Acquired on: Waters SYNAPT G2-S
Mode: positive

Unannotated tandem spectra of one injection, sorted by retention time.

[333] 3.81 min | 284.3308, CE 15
130.962	35
155.087	25
178.963	48
180.970	25
192.971	44
193.988	21
198.109	41
200.105	25
206.017	26
216.077	36
217.979	19
225.079	32
232.097	19
242.090	31
251.965	19
252.270	25
252.969	34
255.019	19
267.002	23
267.024	19
267.136	21
268.995	28
269.135	36
271.193	56
275.190	21
284.331	999

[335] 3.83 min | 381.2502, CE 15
111.090	172
120.078	264
128.065	195
139.000	172
162.896	264
173.983	172
178.078	207
179.106	218
181.092	276
200.146	228
202.159	299
219.967	368
225.196	230
225.938	321
233.176	230
239.142	264
240.236	999
255.136	230
261.237	172
268.166	230
282.177	184
283.252	172
323.244	299
324.226	184
324.321	437
324.329	746
325.986	758
326.980	195
327.067	276
338.305	253
342.021	184
343.009	253
362.154	413
378.813	356
381.246	236
381.255	556

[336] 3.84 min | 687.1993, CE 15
147.067	249
149.042	110
209.030	623
221.079	208
221.086	208
222.084	291
223.076	232
223.083	351
268.995	120
269.004	195
269.992	134
270.003	119
282.048	106
282.054	191
326.987	136
341.014	393
341.020	448
342.010	180
342.019	512
342.027	199
343.013	999
344.014	325
345.015	219
355.071	268
357.067	215
358.066	179
400.989	127
401.211	110
429.077	190
429.089	107
430.079	309
431.077	339
431.087	126
432.087	193
433.079	230
687.194	155

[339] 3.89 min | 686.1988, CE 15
112.896	110
147.064	238
147.069	157
148.065	95
149.043	90
150.043	157
207.034	439
208.035	168
209.030	211
221.085	726
222.088	233
223.085	96
267.000	603
267.997	302
281.053	433
282.050	248
324.982	222
325.988	90
341.018	925
342.018	999
343.010	368
343.017	688
355.066	93
355.075	191
356.068	153
357.064	124
357.070	294
358.071	142
359.068	105
429.086	504
430.088	669
431.084	525
432.087	135
434.083	173
589.890	90
686.206	228

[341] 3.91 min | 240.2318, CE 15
123.095	561
126.094	999
126.103	366
127.078	630
140.965	414
145.076	390
158.981	463
161.134	341
167.076	633
175.976	366
178.081	561
178.097	536
184.112	902
185.027	609
191.002	406
195.156	463
197.124	463
201.056	463
211.055	487
222.129	487
224.176	366
240.234	418

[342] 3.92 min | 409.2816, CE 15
110.064	999
112.895	288
120.067	288
120.077	288
121.082	424
134.103	454
142.026	575
159.118	257
166.050	394
210.975	227
215.028	227
216.068	454
229.099	378
240.074	288
255.114	348
263.108	257
270.869	242
285.136	485
290.080	363
292.071	409
307.090	257
316.297	242
320.257	257
325.148	424
335.239	394
343.425	227
353.187	333
364.180	560
373.320	303
392.340	273
394.346	273
397.347	273
409.280	288

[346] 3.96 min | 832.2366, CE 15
147.066	288
148.067	44
149.045	52
207.032	190
208.033	53
221.084	407
222.082	56
222.089	41
223.083	81
266.995	193
267.004	65
267.998	63
268.981	41
281.051	866
282.052	195
283.048	42
295.103	54
326.964	153
327.968	69
341.016	314
342.016	129
343.015	55
355.069	999
356.068	420
357.064	79
400.984	96
401.984	99
415.036	138
417.038	55
429.076	45
429.089	130
430.089	76
503.105	75
578.118	35
832.230	57
832.244	91

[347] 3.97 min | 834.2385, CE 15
147.064	73
148.070	80
149.045	128
207.034	342
209.030	86
221.083	266
221.088	108
222.084	139
223.086	118
227.041	73
267.000	360
267.994	67
268.002	83
268.978	71
268.993	75
268.998	178
281.050	999
282.053	431
283.048	196
326.973	68
341.018	533
342.010	95
342.023	174
343.012	252
355.068	929
356.068	691
357.062	322
357.071	229
400.981	103
402.987	92
415.039	195
416.043	87
503.101	80
504.104	72
834.229	97
834.247	74

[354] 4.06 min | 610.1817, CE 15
112.896	48
147.065	134
147.069	85
149.063	39
207.032	55
209.011	37
221.085	651
222.082	59
222.089	54
248.987	63
250.965	80
255.232	71
263.176	39
265.012	36
266.999	902
267.998	217
268.059	33
268.996	136
277.738	37
281.051	665
282.055	165
283.261	47
286.010	58
326.964	101
326.974	62
328.968	82
355.070	999
356.073	210
357.063	67
357.072	129
371.101	44
384.951	55
398.053	37
400.985	252
401.982	71
402.984	53

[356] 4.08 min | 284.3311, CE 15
103.066	43
111.841	39
115.149	46
119.068	38
122.966	41
125.872	54
132.921	31
137.988	34
139.176	38
140.839	49
149.016	36
155.826	48
170.073	41
170.911	33
172.127	31
176.119	36
177.975	66
178.962	33
186.125	30
190.030	41
197.956	31
216.136	34
216.262	171
217.017	34
219.000	41
221.138	39
222.932	43
240.238	43
242.877	36
249.992	31
250.062	36
252.968	31
257.040	33
268.172	43
269.250	38
284.331	999

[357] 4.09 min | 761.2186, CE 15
112.894	172
147.065	399
148.070	118
149.044	170
205.825	139
209.026	131
215.763	144
221.083	311
223.080	112
267.001	132
281.048	999
282.049	268
283.045	880
283.054	413
284.052	198
324.990	147
326.974	132
341.017	237
341.024	111
342.021	293
343.013	721
344.014	147
355.070	415
358.065	109
377.026	118
417.033	365
418.039	158
430.085	274
431.078	143
431.087	192
432.099	125
505.100	170
580.655	156
688.254	118
715.130	156
761.218	321

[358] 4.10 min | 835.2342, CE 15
147.068	190
149.046	196
207.033	555
207.266	103
208.030	164
221.085	701
222.082	227
222.087	211
223.082	442
224.081	164
250.985	125
266.999	217
267.999	275
268.995	410
281.049	963
282.051	754
283.047	999
285.042	132
326.964	193
339.286	122
341.019	270
342.015	445
343.018	201
355.069	803
355.078	231
356.066	539
357.065	991
358.067	419
359.068	103
401.990	111
403.977	153
415.039	229
417.026	211
429.439	111
507.104	153
835.241	244

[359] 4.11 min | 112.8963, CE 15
112.112	999

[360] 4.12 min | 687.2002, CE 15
147.065	138
149.044	65
168.997	999
207.031	178
209.028	207
221.082	342
223.083	83
236.804	61
256.125	85
267.002	63
267.998	69
268.005	124
268.993	94
281.054	137
282.050	108
283.047	128
326.984	166
341.015	189
342.012	142
342.022	178
343.009	193
343.023	109
344.016	242
356.059	61
357.071	105
400.779	60
402.982	137
429.083	100
430.092	108
431.079	251
431.093	172
432.089	116
494.848	114
633.422	69
650.800	73
687.190	83

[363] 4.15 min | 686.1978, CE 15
112.896	79
147.066	248
148.068	128
207.032	343
208.033	79
209.030	114
221.085	219
222.089	141
223.079	119
267.001	278
267.997	77
268.004	89
268.999	144
282.053	130
283.053	135
324.988	161
325.988	72
326.985	105
341.016	999
342.016	613
343.013	514
344.017	112
345.014	93
355.063	81
355.069	171
356.069	87
357.066	73
357.076	98
401.982	77
402.978	70
429.088	325
430.090	372
431.079	216
431.090	168
432.078	76
686.200	89

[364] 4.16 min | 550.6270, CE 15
112.897	21
149.133	10
176.880	10
220.908	9
233.127	9
245.249	9
296.339	13
297.297	10
298.188	12
298.348	72
299.354	39
300.350	15
302.023	30
302.914	15
310.310	9
313.266	12
314.277	14
317.117	10
320.118	12
327.081	13
338.341	21
366.353	27
389.134	12
416.439	9
421.377	11
439.204	14
440.210	11
446.287	9
464.509	19
478.119	12
489.853	11
510.237	13
518.321	20
528.557	11
533.043	10
550.627	999

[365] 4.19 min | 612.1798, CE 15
112.895	166
147.066	190
221.084	813
222.087	550
224.090	180
250.967	135
266.993	197
267.000	343
267.011	169
268.001	533
268.997	999
269.999	290
281.048	381
281.057	413
282.046	139
282.056	192
283.044	430
283.051	348
316.231	214
326.961	145
327.966	265
355.070	668
356.066	805
356.078	443
357.063	553
357.071	555
358.067	371
386.949	131
401.983	200
402.987	225
411.055	183
416.024	128
417.029	172
452.266	149
579.126	225
588.364	142

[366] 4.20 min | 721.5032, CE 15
112.896	999
113.095	235
125.095	274
161.072	180
161.132	199
173.989	187
209.004	189
213.108	312
268.825	217
287.788	180
349.725	217
352.932	180
373.021	208
374.651	189
397.272	217
402.728	199
412.411	312
418.882	284
423.349	236
461.472	265
488.239	302
499.151	217
525.625	227
535.166	199
568.265	217
579.143	170
588.675	246
622.750	199
636.434	265
695.464	199
704.415	180
705.483	199
706.702	265
710.201	189
713.958	227
721.498	316

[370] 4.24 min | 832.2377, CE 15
147.065	215
148.065	64
149.044	66
207.034	172
208.032	42
221.084	501
222.088	85
267.000	195
268.000	73
281.051	563
282.044	67
282.052	157
283.049	56
299.059	38
326.965	93
328.964	53
341.017	312
342.021	79
343.015	42
355.070	999
356.069	386
357.068	146
400.983	107
415.033	105
415.041	51
429.082	43
429.092	40
430.084	52
431.094	46
432.090	48
489.059	34
503.110	50
505.107	36
631.877	45
832.233	97
832.249	65

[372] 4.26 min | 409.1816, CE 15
105.068	144
108.058	135
109.065	112
112.899	144
119.087	160
120.079	232
148.116	120
173.883	208
176.951	216
178.874	168
191.082	184
199.170	288
208.127	152
212.055	176
215.022	120
221.122	120
233.042	120
239.175	152
244.206	184
257.137	168
261.185	136
268.266	391
297.108	128
297.150	152
298.724	208
308.293	112
322.092	120
332.827	112
341.347	152
351.276	184
354.147	136
359.854	120
363.181	296
364.312	168
385.021	344
409.179	999

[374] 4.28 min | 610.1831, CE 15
147.065	243
149.043	53
207.033	65
221.080	146
221.085	246
222.087	172
223.083	68
223.088	38
231.278	102
250.968	42
265.019	48
267.000	735
267.995	118
268.004	45
269.001	41
281.052	498
282.049	172
283.049	137
330.966	41
355.069	999
356.069	428
357.061	74
357.072	119
358.066	72
384.950	44
384.959	39
400.975	36
400.988	98
401.983	49
402.987	39
415.038	98
416.035	36
417.031	45
537.152	33
570.857	42
610.189	51

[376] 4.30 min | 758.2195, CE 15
147.066	308
148.068	38
149.042	31
207.031	148
207.036	111
221.085	231
222.085	67
266.998	133
268.996	31
281.051	999
282.048	157
282.054	151
283.049	146
326.958	59
326.966	161
327.964	35
328.969	59
341.018	449
342.013	79
342.022	95
343.017	95
355.068	176
356.069	60
357.062	33
358.042	90
401.987	36
415.034	160
416.037	87
417.035	41
429.088	97
430.087	54
431.086	56
503.102	130
504.105	65
758.208	41
758.224	58

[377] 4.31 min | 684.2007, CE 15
147.066	257
148.063	32
149.046	48
207.033	406
209.031	44
221.084	272
223.080	42
225.042	39
250.965	57
265.017	43
266.025	33
266.999	262
268.000	88
269.000	44
281.049	208
281.055	68
282.053	64
324.986	126
325.992	42
326.963	56
341.017	999
342.011	80
342.018	203
343.011	95
355.070	304
356.068	118
356.076	63
357.067	46
400.984	96
401.983	53
429.087	473
429.096	177
430.079	68
430.090	158
431.087	152
684.202	36

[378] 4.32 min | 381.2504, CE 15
105.068	491
108.053	125
112.899	158
124.093	175
170.093	225
183.112	116
190.121	150
194.075	125
200.095	166
205.136	183
212.109	166
213.119	125
232.124	150
240.230	166
241.234	257
249.094	266
266.261	140
271.718	183
283.790	158
296.155	116
309.182	158
314.160	141
321.292	191
324.317	407
324.326	999
324.982	125
332.938	133
339.302	125
341.016	995
356.161	116
365.248	158
366.366	125
367.167	183
381.246	168
381.255	256

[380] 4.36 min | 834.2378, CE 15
112.895	60
147.065	279
207.035	138
208.031	75
221.083	345
222.082	66
222.087	152
223.077	119
266.999	438
268.001	107
278.306	72
281.051	986
282.052	348
283.051	499
284.049	93
324.990	62
326.965	105
328.962	144
341.022	268
342.015	233
343.015	122
344.012	69
355.070	999
356.069	291
356.075	156
357.069	517
358.065	124
417.031	71
429.085	128
432.094	61
504.065	63
562.216	60
584.046	65
770.424	61
808.587	101
834.227	146

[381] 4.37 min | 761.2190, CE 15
112.897	100
147.064	276
147.069	176
148.074	104
149.043	100
207.034	218
209.031	124
221.085	234
222.082	249
223.079	82
223.087	216
266.999	115
281.052	878
282.052	999
283.044	241
283.051	240
284.045	140
326.961	111
328.961	130
341.017	439
342.020	286
343.014	470
355.067	179
357.067	247
358.062	89
402.982	100
415.030	164
416.036	250
417.028	113
429.086	89
431.081	220
431.096	189
432.078	163
507.109	89
687.419	90
701.152	96

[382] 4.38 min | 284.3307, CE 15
106.043	15
117.072	28
137.121	15
141.048	23
148.095	19
149.133	16
158.071	29
168.052	36
168.148	20
171.092	15
178.963	29
180.965	21
190.139	17
197.105	20
198.106	15
201.059	20
202.055	22
208.165	48
211.068	16
211.119	15
212.077	30
212.141	26
218.171	29
224.934	41
226.063	23
243.163	21
247.012	16
248.064	33
250.964	15
252.948	24
253.150	20
261.234	33
266.243	28
266.993	19
271.187	39
284.330	999

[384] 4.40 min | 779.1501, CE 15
112.121	100
112.897	89
114.897	168
160.905	109
166.120	132
181.126	118
187.148	150
227.203	209
246.781	146
255.234	86
262.756	118
308.301	109
330.755	114
355.075	109
387.093	96
454.842	159
458.223	187
458.257	114
509.458	177
521.454	109
523.462	169
523.475	109
536.428	86
549.328	105
617.480	100
629.199	132
693.179	123
722.487	223
751.102	296
753.328	105
753.494	155
761.960	105
775.091	105
777.642	109
779.143	999
779.161	544

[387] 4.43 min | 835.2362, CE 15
114.894	163
147.064	304
147.069	326
149.045	209
149.064	204
207.034	379
208.031	280
221.087	619
222.083	275
223.081	160
267.000	468
267.999	379
269.001	180
281.050	358
281.057	237
282.042	163
283.048	528
283.057	159
284.049	181
327.961	166
343.010	159
343.018	310
344.012	165
355.068	999
356.062	279
356.071	459
357.064	970
357.071	727
358.072	172
359.062	160
400.982	286
416.029	205
416.040	217
417.035	220
564.503	157
835.230	189

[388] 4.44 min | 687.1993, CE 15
112.895	127
147.065	296
149.043	117
207.036	190
208.032	135
209.031	196
210.030	201
221.084	590
223.079	161
223.091	132
250.965	113
266.992	119
267.996	370
268.996	264
282.053	169
283.047	431
324.989	219
326.986	285
341.020	447
342.011	244
342.023	201
343.014	999
344.017	226
355.074	190
356.073	125
357.063	212
357.071	324
358.064	187
400.973	154
401.983	166
402.989	136
430.082	175
431.087	319
432.091	130
572.346	130
673.096	133

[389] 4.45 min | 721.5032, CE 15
109.101	571
112.895	473
170.120	457
176.879	999
212.956	799
227.202	799
264.755	856
298.867	885
311.686	628
350.742	457
383.246	571
384.051	657
423.129	514
431.902	599
436.909	599
446.033	457
449.063	913
469.346	571
484.824	542
500.157	657
522.653	657
523.474	571
544.702	485
545.249	457
558.880	599
572.163	628
573.763	770
594.293	628
649.258	628
669.623	542
675.386	885
679.528	828
694.407	514
705.465	514
713.297	628
721.512	542

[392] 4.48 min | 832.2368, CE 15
147.066	168
149.045	36
207.032	175
221.085	479
222.085	82
223.064	31
265.018	34
265.025	31
266.999	337
267.995	64
281.052	761
282.051	178
283.044	54
283.050	44
326.965	78
341.017	288
342.016	85
355.069	999
356.068	266
357.067	317
380.018	37
396.794	37
400.988	115
401.987	85
415.037	102
416.035	53
429.088	50
430.090	31
443.316	30
458.232	32
485.169	32
503.112	34
504.108	43
624.839	61
830.466	29
832.232	81

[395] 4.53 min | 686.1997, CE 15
147.066	134
148.068	91
207.032	497
208.031	155
209.029	272
221.080	145
221.086	256
223.080	163
223.090	124
243.097	80
267.000	203
268.003	136
268.995	244
269.014	85
281.047	212
282.053	80
326.987	114
341.015	999
342.015	332
342.024	337
343.013	482
343.023	310
344.016	204
355.070	317
356.063	113
357.059	140
357.067	102
358.072	97
401.982	183
402.974	105
429.088	242
430.086	342
431.089	400
432.084	125
433.085	117
686.192	240

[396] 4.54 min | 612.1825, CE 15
147.067	425
149.048	220
221.082	995
222.081	248
222.091	161
222.123	162
223.083	158
227.199	243
252.990	202
265.014	158
266.998	617
268.002	267
268.998	885
269.994	163
270.001	201
281.044	265
281.051	241
282.052	562
283.048	748
284.037	166
326.969	184
341.036	174
355.070	999
356.070	779
357.066	881
357.076	300
358.065	146
369.143	166
400.984	167
401.986	152
402.981	473
403.989	202
416.033	150
417.040	235
578.197	158
579.382	384

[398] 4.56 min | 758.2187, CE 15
147.066	245
148.069	45
207.034	169
208.031	40
221.085	305
225.041	37
267.000	102
281.051	999
282.050	270
282.058	57
283.047	133
299.066	32
305.245	85
324.983	47
326.965	181
327.960	50
327.968	45
341.017	484
342.017	150
342.024	51
343.014	67
355.069	204
356.066	32
356.076	33
415.033	181
415.042	55
416.033	62
417.032	31
429.084	61
429.093	51
431.093	49
503.104	83
504.107	94
505.104	47
758.208	76
758.223	79

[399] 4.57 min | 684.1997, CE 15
147.066	191
148.066	36
149.046	45
207.031	203
208.032	41
209.008	23
221.084	305
222.082	40
223.082	32
266.993	35
267.000	196
267.999	42
268.992	21
281.049	195
282.053	65
283.050	28
295.096	23
324.979	30
324.988	67
341.018	999
342.018	227
343.010	54
343.017	104
355.069	293
356.070	109
357.069	33
359.028	38
400.984	106
401.986	31
429.086	409
430.090	174
431.079	45
431.091	108
684.196	58
684.209	69

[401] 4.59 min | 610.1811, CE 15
147.062	109
147.067	209
149.044	119
187.143	52
207.035	61
212.144	53
221.084	579
222.087	112
250.965	97
265.021	59
266.999	999
267.998	76
268.005	94
268.978	122
268.993	85
269.001	71
281.053	539
282.054	110
283.046	101
311.288	67
326.964	89
326.974	84
328.968	79
355.067	727
355.073	621
356.069	250
356.080	52
357.067	247
358.058	70
384.951	94
400.982	229
401.980	89
402.982	107
415.041	54
578.118	53
610.189	84

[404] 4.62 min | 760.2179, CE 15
147.065	270
148.066	197
149.044	70
184.076	71
207.034	360
208.032	108
221.084	305
222.085	148
223.081	146
250.968	70
267.002	111
267.990	67
281.051	999
282.048	548
282.059	145
283.047	648
325.987	64
326.962	189
327.958	74
328.967	124
341.015	238
341.023	143
342.021	196
343.013	233
343.022	73
355.068	158
356.067	76
357.074	91
417.030	125
429.087	111
503.105	99
504.112	83
505.111	62
730.587	65
733.552	62
760.228	141

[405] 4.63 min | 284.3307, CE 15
111.001	28
117.065	37
119.021	17
122.060	28
132.103	46
134.998	18
135.041	29
141.073	26
152.060	17
156.078	24
157.093	23
169.099	22
182.110	20
184.124	22
190.151	24
196.125	17
200.142	21
200.973	34
202.099	21
211.134	17
214.986	23
218.859	23
220.172	20
226.223	21
227.207	22
240.227	46
250.182	20
252.986	23
254.158	43
260.928	24
260.946	27
262.977	43
274.163	18
284.332	999

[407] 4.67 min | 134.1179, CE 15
107.049	384
134.120	999
